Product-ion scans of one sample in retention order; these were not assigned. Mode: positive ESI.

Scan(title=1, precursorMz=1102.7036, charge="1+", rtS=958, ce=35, peakList=[(1084.542,436),(1044.540,201),(1043.810,63),(971.494,74),(892.388,133),(874.710,48),(860.201,48),(835.147,50),(746.413,53),(666.314,999),(665.219,671),(648.426,206),(647.331,264),(608.118,59),(607.172,42),(536.169,53),(515.237,36),(504.252,43),(487.232,56),(486.248,170),(485.240,146),(339.129,60)])

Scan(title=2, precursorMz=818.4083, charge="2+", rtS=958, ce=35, peakList=[(1222.553,65),(1221.538,146),(1165.469,155),(1164.506,431),(1066.478,96),(1065.315,149),(994.367,100),(801.027,164),(786.592,999),(778.507,108),(777.840,431),(744.534,202),(737.001,195),(736.277,447),(727.769,78),(722.401,88),(688.017,139),(680.417,191),(679.762,298),(665.799,96),(571.354,81),(472.210,92)])

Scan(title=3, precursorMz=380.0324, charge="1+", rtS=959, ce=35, peakList=[(311.924,999)])

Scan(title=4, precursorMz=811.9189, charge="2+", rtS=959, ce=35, peakList=[(1223.510,73),(1222.511,68),(1166.537,211),(1165.546,114),(1164.574,75),(1067.514,67),(1066.402,70),(995.441,43),(802.497,74),(794.376,82),(793.772,51),(788.982,326),(737.975,273),(737.327,999),(736.671,404),(728.583,89),(723.703,166),(722.751,67),(680.933,565),(680.164,215),(666.907,161),(666.056,65)])

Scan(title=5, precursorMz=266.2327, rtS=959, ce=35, peakList=[(255.207,66),(249.255,41),(248.117,38),(239.039,46),(237.973,999),(234.151,209),(222.816,33),(221.153,50),(202.074,562),(195.142,32),(174.106,75),(167.002,48),(166.102,97),(119.104,32)])

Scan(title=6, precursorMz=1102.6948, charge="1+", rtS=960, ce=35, peakList=[(1084.634,383),(1044.557,199),(1043.908,59),(971.435,78),(893.263,121),(892.026,66),(745.895,30),(666.353,999),(665.293,662),(648.214,166),(647.305,141),(608.285,53),(607.322,79),(504.313,44),(487.312,45),(486.322,120),(485.381,147),(339.215,56)])

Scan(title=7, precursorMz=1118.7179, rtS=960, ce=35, peakList=[(1100.741,999)])

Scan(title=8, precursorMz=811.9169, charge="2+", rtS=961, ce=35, peakList=[(1223.587,52),(1222.498,36),(1167.517,37),(1166.471,149),(1165.496,116),(1164.557,51),(1067.503,49),(1066.518,38),(995.633,32),(802.626,49),(794.573,59),(793.787,42),(788.953,229),(737.458,999),(736.679,233),(728.417,33),(724.093,39),(723.155,129),(681.497,119),(680.828,325),(680.180,200),(666.750,132)])

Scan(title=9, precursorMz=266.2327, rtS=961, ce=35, peakList=[(258.245,41),(257.168,101),(251.062,51),(249.180,77),(248.036,54),(243.197,38),(238.067,999),(234.195,340),(225.197,47),(222.978,82),(203.173,46),(201.989,607),(194.957,49),(173.904,36),(167.144,48),(166.034,104),(130.104,51)])

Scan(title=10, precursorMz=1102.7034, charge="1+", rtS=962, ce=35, peakList=[(1084.633,473),(1074.394,61),(1044.513,263),(1043.789,63),(989.487,44),(971.407,101),(893.342,69),(834.377,45),(746.279,63),(666.194,999),(665.290,879),(648.375,279),(647.318,234),(633.315,38),(608.320,111),(607.264,79),(487.395,74),(486.245,192),(485.183,201),(391.175,40),(340.117,43),(339.233,72)])

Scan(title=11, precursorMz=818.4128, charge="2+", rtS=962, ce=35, peakList=[(1358.571,67),(1222.585,73),(1221.516,165),(1165.606,142),(1164.539,430),(1066.443,51),(1065.375,160),(994.448,116),(801.988,48),(801.075,165),(786.599,999),(778.501,102),(777.780,449),(744.390,150),(736.882,230),(736.259,438),(722.555,107),(687.982,80),(680.398,232),(679.781,354),(666.060,178),(472.255,96)])

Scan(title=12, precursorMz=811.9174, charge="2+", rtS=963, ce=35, peakList=[(1223.543,60),(1222.544,42),(1166.524,158),(1165.562,113),(1164.531,63),(1067.535,41),(1066.637,33),(995.431,41),(802.482,43),(794.273,120),(788.880,210),(737.486,999),(736.656,261),(723.581,159),(681.052,312),(680.371,315),(666.992,112),(666.065,53)])

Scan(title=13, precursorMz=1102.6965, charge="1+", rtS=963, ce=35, peakList=[(1084.545,425),(1074.580,30),(1044.461,240),(971.313,74),(893.307,60),(892.362,82),(860.280,62),(746.439,42),(666.270,999),(665.214,621),(648.344,258),(647.282,187),(608.342,82),(607.470,49),(536.342,46),(504.279,39),(487.268,62),(486.357,183),(485.340,183),(391.267,45),(339.149,56)])

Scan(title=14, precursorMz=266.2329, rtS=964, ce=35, peakList=[(258.087,41),(257.147,37),(251.040,37),(249.135,41),(248.221,30),(237.961,999),(222.192,31),(202.091,411),(174.105,58),(167.000,51),(166.075,98)])

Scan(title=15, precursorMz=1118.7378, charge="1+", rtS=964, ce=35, peakList=[(990.971,586),(797.437,999)])

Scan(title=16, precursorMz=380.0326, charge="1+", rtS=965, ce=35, peakList=[(311.940,999)])

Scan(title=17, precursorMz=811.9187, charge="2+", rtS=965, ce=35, peakList=[(1223.543,91),(1167.465,52),(1166.531,196),(1165.574,122),(1164.521,71),(1067.548,62),(1066.469,76),(802.606,57),(794.549,100),(793.864,90),(789.585,71),(788.896,204),(737.565,999),(736.849,667),(728.618,93),(723.603,132),(722.851,68),(681.055,452),(680.330,353),(667.014,135),(666.413,48),(665.789,46)])

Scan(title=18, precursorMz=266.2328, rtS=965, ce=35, peakList=[(251.061,54),(249.167,68),(247.977,45),(237.975,999),(220.076,37),(202.038,505),(195.180,36),(174.074,45),(167.063,70)])

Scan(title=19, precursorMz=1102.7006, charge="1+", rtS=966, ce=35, peakList=[(1084.670,483),(1044.544,298),(1043.755,55),(989.320,63),(971.523,92),(893.206,79),(892.423,160),(891.689,68),(746.026,37),(666.215,999),(665.222,745),(648.315,331),(647.172,232),(608.335,120),(607.381,84),(515.356,60),(505.298,57),(487.302,55),(486.239,204),(485.234,108),(391.294,49),(339.277,58)])

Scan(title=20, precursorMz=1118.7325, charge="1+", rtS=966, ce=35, peakList=[(641.569,999)])

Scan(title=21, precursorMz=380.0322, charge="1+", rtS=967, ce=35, peakList=[(311.884,999)])

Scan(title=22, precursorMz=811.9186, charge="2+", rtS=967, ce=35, peakList=[(1223.605,70),(1222.773,35),(1167.492,32),(1166.504,120),(1165.583,105),(1164.658,38),(1067.437,51),(1066.488,49),(794.459,71),(793.855,47),(788.981,219),(737.461,999),(736.674,241),(729.122,34),(728.093,52),(723.468,102),(722.693,46),(681.459,82),(680.586,526),(666.630,155)])

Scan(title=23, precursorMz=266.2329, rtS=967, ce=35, peakList=[(257.763,73),(249.080,150),(248.025,81),(238.024,999),(202.060,658),(195.141,103),(174.153,58),(167.122,96),(166.038,87),(138.146,36),(118.990,41)])

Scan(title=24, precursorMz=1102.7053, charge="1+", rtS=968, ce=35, peakList=[(1084.532,469),(1044.543,227),(1043.757,42),(989.219,44),(893.341,135),(892.374,78),(666.332,999),(665.226,611),(648.297,218),(647.300,142),(608.214,102),(607.325,47),(514.234,31),(486.212,191),(485.300,127),(339.151,33)])

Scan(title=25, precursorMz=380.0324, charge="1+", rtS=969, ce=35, peakList=[(311.960,999)])

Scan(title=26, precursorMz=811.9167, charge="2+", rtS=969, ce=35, peakList=[(1223.486,86),(1222.511,57),(1166.510,214),(1165.469,134),(1164.456,70),(1067.513,64),(1066.494,68),(995.228,45),(802.657,42),(794.986,41),(794.054,133),(789.572,106),(788.861,269),(737.556,999),(736.887,757),(728.175,56),(723.361,114),(722.660,50),(680.932,546),(680.224,259),(666.909,160),(666.186,73)])

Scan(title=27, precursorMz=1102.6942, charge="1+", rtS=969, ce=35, peakList=[(1084.463,545),(1074.390,49),(1044.362,311),(989.493,109),(971.560,122),(893.372,91),(892.379,129),(835.443,51),(746.255,58),(666.385,999),(665.320,786),(648.256,241),(647.333,231),(633.482,46),(608.394,63),(607.452,97),(599.367,50),(536.032,58),(487.214,76),(486.329,121),(485.199,79),(339.203,79)])

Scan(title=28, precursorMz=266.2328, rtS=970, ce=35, peakList=[(251.023,44),(249.076,237),(248.218,59),(239.119,44),(238.009,999),(224.917,35),(223.010,42),(203.087,42),(201.929,479),(173.981,49),(167.209,49),(166.064,130)])

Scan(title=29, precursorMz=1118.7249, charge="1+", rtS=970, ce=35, peakList=[(1032.767,999),(795.447,453),(680.084,171)])

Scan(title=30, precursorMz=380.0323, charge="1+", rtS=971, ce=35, peakList=[(311.944,999)])

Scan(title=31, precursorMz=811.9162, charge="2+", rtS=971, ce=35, peakList=[(1223.522,83),(1222.546,46),(1167.464,35),(1166.496,147),(1165.551,124),(1164.460,47),(1067.468,51),(1066.469,45),(995.465,34),(802.650,54),(794.136,110),(789.651,68),(788.820,235),(737.445,999),(736.645,326),(728.130,43),(723.521,116),(722.843,38),(680.932,453),(680.187,200),(667.459,39),(666.692,131)])

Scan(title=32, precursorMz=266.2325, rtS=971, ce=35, peakList=[(249.197,37),(248.249,60),(238.023,999),(222.190,47),(203.092,51),(202.065,359),(194.990,31),(174.057,64),(167.103,32),(166.174,126),(137.976,38)])

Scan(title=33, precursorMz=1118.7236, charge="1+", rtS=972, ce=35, peakList=[(1100.656,383),(1075.910,237),(891.314,999)])

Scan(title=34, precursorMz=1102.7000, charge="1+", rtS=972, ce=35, peakList=[(1084.456,495),(1074.534,71),(1044.498,282),(1043.677,77),(989.524,53),(971.239,70),(893.384,96),(892.421,160),(874.320,38),(860.251,69),(746.234,43),(666.378,999),(665.377,648),(648.370,223),(647.506,243),(608.320,112),(607.269,94),(505.277,45),(487.359,42),(486.332,177),(485.265,130),(339.173,53)])

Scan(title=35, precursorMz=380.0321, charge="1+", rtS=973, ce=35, peakList=[(311.970,999)])

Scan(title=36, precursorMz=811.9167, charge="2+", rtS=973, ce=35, peakList=[(1223.508,85),(1222.469,59),(1166.466,145),(1165.569,123),(1164.621,76),(1067.444,68),(1066.471,63),(995.357,38),(794.515,98),(793.753,78),(789.003,322),(737.964,276),(737.336,999),(736.625,363),(729.066,47),(728.105,55),(723.556,101),(722.847,70),(681.047,406),(680.348,374),(666.974,113),(666.098,66)])

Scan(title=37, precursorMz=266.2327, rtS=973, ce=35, peakList=[(258.313,35),(248.982,132),(248.053,77),(237.925,999),(225.024,34),(222.886,48),(201.996,493),(195.073,56),(166.078,102)])

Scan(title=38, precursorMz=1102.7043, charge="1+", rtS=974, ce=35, peakList=[(1084.611,355),(1074.742,43),(1044.506,204),(1043.737,66),(989.535,46),(971.347,70),(893.238,105),(892.380,82),(891.602,56),(746.428,71),(666.247,999),(665.228,573),(648.327,275),(647.309,279),(620.357,49),(608.446,65),(606.940,38),(599.470,49),(487.231,69),(486.284,179),(485.302,139),(339.278,39)])

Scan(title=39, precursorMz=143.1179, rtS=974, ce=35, peakList=[(125.076,752),(119.958,51),(115.147,49),(101.957,999),(71.088,134)])

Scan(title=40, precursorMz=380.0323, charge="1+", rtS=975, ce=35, peakList=[(311.946,999)])

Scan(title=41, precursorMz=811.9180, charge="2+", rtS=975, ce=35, peakList=[(1223.516,69),(1167.611,48),(1166.503,174),(1165.559,131),(1164.523,64),(1067.498,65),(1066.469,55),(1065.471,37),(802.667,58),(794.963,37),(794.128,123),(788.941,315),(738.525,44),(737.555,999),(736.910,614),(728.157,53),(723.499,87),(722.812,91),(680.945,518),(680.154,251),(666.946,133),(666.156,102)])

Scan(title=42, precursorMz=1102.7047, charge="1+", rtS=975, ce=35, peakList=[(1084.612,323),(1044.494,208),(989.494,77),(971.462,72),(893.630,49),(892.636,126),(874.710,30),(666.379,999),(665.222,493),(648.334,193),(647.330,193),(608.395,53),(607.308,38),(599.362,31),(598.410,34),(535.375,37),(487.230,56),(486.245,154),(485.131,141),(339.138,49)])

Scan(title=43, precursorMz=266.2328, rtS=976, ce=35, peakList=[(257.818,74),(250.935,61),(249.126,41),(248.124,45),(238.006,999),(222.007,35),(202.047,632),(195.117,32),(173.978,45),(167.022,71),(166.086,104)])

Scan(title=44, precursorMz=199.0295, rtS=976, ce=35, peakList=[(181.158,415),(164.191,52),(158.044,999),(157.125,85),(156.144,163),(142.155,151),(129.138,63),(128.138,412),(125.135,340),(124.064,143),(121.118,953),(115.144,71),(114.109,445),(111.134,678),(108.087,169),(107.129,914),(102.126,52),(100.025,515),(93.069,662),(88.089,47),(81.085,806),(69.099,790)])

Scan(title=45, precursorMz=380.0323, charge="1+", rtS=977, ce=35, peakList=[(311.964,999)])

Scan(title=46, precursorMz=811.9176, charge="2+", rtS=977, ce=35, peakList=[(1223.587,86),(1222.434,38),(1167.519,34),(1166.506,168),(1165.572,135),(1164.533,58),(1067.467,79),(1066.520,56),(802.417,44),(794.155,114),(789.581,88),(788.843,169),(737.434,999),(736.630,310),(729.084,35),(728.261,64),(723.571,131),(722.603,50),(680.911,481),(680.168,192),(667.456,34),(666.651,204)])

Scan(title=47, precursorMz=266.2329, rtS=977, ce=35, peakList=[(249.041,33),(248.081,83),(238.013,999),(223.144,32),(207.114,75),(202.014,526),(175.039,83),(173.955,88),(167.199,45),(166.069,86)])

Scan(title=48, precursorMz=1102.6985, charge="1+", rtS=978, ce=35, peakList=[(1084.641,518),(1084.038,44),(1074.440,66),(1044.315,280),(989.333,75),(893.359,130),(892.455,121),(834.195,41),(666.368,999),(665.238,892),(648.253,321),(647.231,215),(633.443,82),(608.260,91),(607.286,49),(515.334,47),(504.369,72),(487.284,44),(486.272,145),(485.265,161),(392.221,39),(340.241,52)])

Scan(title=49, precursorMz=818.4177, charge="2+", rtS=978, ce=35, peakList=[(1358.609,81),(1222.493,51),(1221.393,96),(1165.615,151),(1164.454,453),(1066.455,71),(1065.458,146),(994.384,123),(801.728,87),(800.981,150),(786.579,999),(778.469,117),(777.833,404),(745.012,55),(744.380,108),(736.517,628),(722.566,85),(687.677,80),(679.968,435),(666.032,175),(642.472,58),(472.311,61)])

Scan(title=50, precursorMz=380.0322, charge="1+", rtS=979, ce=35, peakList=[(311.936,999)])

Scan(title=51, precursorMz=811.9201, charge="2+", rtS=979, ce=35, peakList=[(1223.558,59),(1222.504,49),(1167.495,36),(1166.507,140),(1165.556,119),(1164.553,41),(1067.456,67),(1066.458,52),(1065.408,37),(802.578,71),(794.476,95),(793.802,50),(788.954,309),(737.475,999),(736.655,331),(728.742,53),(723.475,152),(722.742,73),(680.931,441),(680.188,203),(666.981,137),(666.182,88)])

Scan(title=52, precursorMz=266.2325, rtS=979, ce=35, peakList=[(258.064,44),(249.125,206),(248.152,94),(237.919,999),(207.057,216),(201.940,576),(195.053,31),(174.199,73),(167.096,96),(166.134,138)])

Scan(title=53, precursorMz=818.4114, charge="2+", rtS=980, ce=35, peakList=[(1358.508,47),(1221.532,101),(1165.623,186),(1164.463,386),(1066.514,48),(1065.441,156),(994.484,100),(801.528,102),(800.782,75),(786.574,999),(778.032,396),(777.431,71),(744.686,48),(736.958,225),(736.278,319),(722.269,89),(687.857,87),(680.425,166),(679.819,340),(665.980,172),(571.227,65),(472.305,59)])

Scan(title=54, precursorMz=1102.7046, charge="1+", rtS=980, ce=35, peakList=[(1084.458,388),(1044.370,232),(1043.756,83),(971.248,91),(893.237,75),(892.283,125),(860.384,32),(746.234,44),(666.311,999),(665.250,556),(648.228,268),(647.204,174),(632.150,30),(608.397,88),(607.307,48),(599.313,39),(504.263,38),(487.278,31),(486.347,189),(485.353,130),(340.244,43),(339.224,50)])

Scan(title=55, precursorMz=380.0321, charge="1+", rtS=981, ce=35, peakList=[(311.973,999)])

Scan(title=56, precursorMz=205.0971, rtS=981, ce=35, peakList=[(188.119,999)])

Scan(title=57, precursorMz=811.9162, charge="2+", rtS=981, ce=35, peakList=[(1223.524,88),(1222.569,48),(1166.522,178),(1165.474,177),(1164.496,71),(1067.357,89),(1066.480,67),(995.388,37),(802.585,88),(794.927,33),(794.155,93),(789.207,259),(788.548,55),(737.634,999),(736.931,728),(728.963,40),(723.576,147),(722.846,105),(681.394,112),(680.643,691),(667.138,115),(666.301,116)])

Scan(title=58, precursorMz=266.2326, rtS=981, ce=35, peakList=[(238.067,999),(223.003,39),(203.012,45),(202.044,574),(173.988,71),(167.080,132),(165.981,81),(138.085,45)])

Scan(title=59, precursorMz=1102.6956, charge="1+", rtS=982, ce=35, peakList=[(1084.442,429),(1044.418,361),(989.456,91),(971.509,99),(893.331,105),(892.067,104),(835.314,36),(666.394,999),(665.189,662),(648.263,308),(647.281,120),(608.383,57),(607.332,41),(599.290,52),(515.284,36),(514.354,35),(505.348,46),(487.247,32),(486.317,130),(485.367,161),(340.278,47),(339.186,31)])

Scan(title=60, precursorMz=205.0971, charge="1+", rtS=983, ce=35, peakList=[(188.075,999)])

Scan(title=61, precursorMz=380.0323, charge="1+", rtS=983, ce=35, peakList=[(311.935,999)])

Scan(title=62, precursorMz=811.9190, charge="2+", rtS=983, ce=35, peakList=[(1223.565,83),(1222.542,41),(1166.561,139),(1165.503,94),(1164.417,59),(1067.547,48),(1066.543,51),(1065.509,36),(794.158,100),(789.019,203),(737.475,999),(736.680,292),(728.735,53),(723.582,92),(722.865,58),(680.929,409),(680.190,218),(667.056,85),(666.275,47)])

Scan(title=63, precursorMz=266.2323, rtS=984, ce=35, peakList=[(249.273,50),(248.052,73),(239.154,57),(237.943,999),(230.141,39),(222.113,45),(207.052,33),(201.968,515),(195.148,42),(173.911,54),(167.132,90),(166.125,108)])

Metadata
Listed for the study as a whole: Solanum lycopersicum, Solanum peruvianum, Solanum pennellii, Solanum galapagense
Acquired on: LTQ-FT (Thermo Fisher Scientific)
This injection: organism: Solanum lycopersicum; cultivar: Furikoma; tissue: fruit
Dataset: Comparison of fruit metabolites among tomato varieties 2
